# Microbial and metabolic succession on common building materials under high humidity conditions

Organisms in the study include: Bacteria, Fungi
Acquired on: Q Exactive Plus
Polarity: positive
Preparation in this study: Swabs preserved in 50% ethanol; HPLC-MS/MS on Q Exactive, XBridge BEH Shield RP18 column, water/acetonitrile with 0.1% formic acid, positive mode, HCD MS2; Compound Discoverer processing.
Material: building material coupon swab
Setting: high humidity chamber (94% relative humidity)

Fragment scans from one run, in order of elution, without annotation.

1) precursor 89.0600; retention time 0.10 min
72.045/1000
61.029/137
72.081/124
89.060/114
69.060/52

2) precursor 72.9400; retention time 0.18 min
56.050/1000
55.055/901
72.937/799
57.070/455
66.739/451
66.691/422
51.498/378

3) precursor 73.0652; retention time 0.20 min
73.065/1000
55.055/201
53.418/147
50.977/101

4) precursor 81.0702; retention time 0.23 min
81.070/1000
79.055/732
53.039/60

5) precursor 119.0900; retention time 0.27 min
91.055/1000
72.938/256
90.948/163
56.943/78
92.058/42
78.998/33
102.013/28

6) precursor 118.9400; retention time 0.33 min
91.055/1000
72.938/236
90.948/192
118.943/74
56.943/57
78.997/36
100.112/34
92.058/25
102.013/24
90.021/22

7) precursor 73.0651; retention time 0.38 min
73.065/1000
55.055/317
56.050/100
55.002/70
50.638/54

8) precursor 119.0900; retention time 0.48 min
91.055/1000
72.938/261
90.948/141
56.943/76
102.013/67
78.997/36
92.058/24
97.008/23

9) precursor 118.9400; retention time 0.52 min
91.055/1000
72.938/149
90.948/107
118.942/66
56.943/41
102.013/39
97.008/31
101.060/21
92.058/21
78.997/20

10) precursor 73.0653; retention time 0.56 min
73.065/1000
55.055/249
61.736/130
66.719/116
56.050/111
70.466/102

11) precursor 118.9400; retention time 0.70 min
91.054/1000
72.938/201
90.948/128
56.943/78
118.943/75
102.013/34
92.058/29
78.998/25
100.076/25
100.957/23

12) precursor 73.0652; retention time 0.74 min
73.065/1000
55.055/332
56.050/90
57.034/58
50.638/47
67.250/44
52.132/40
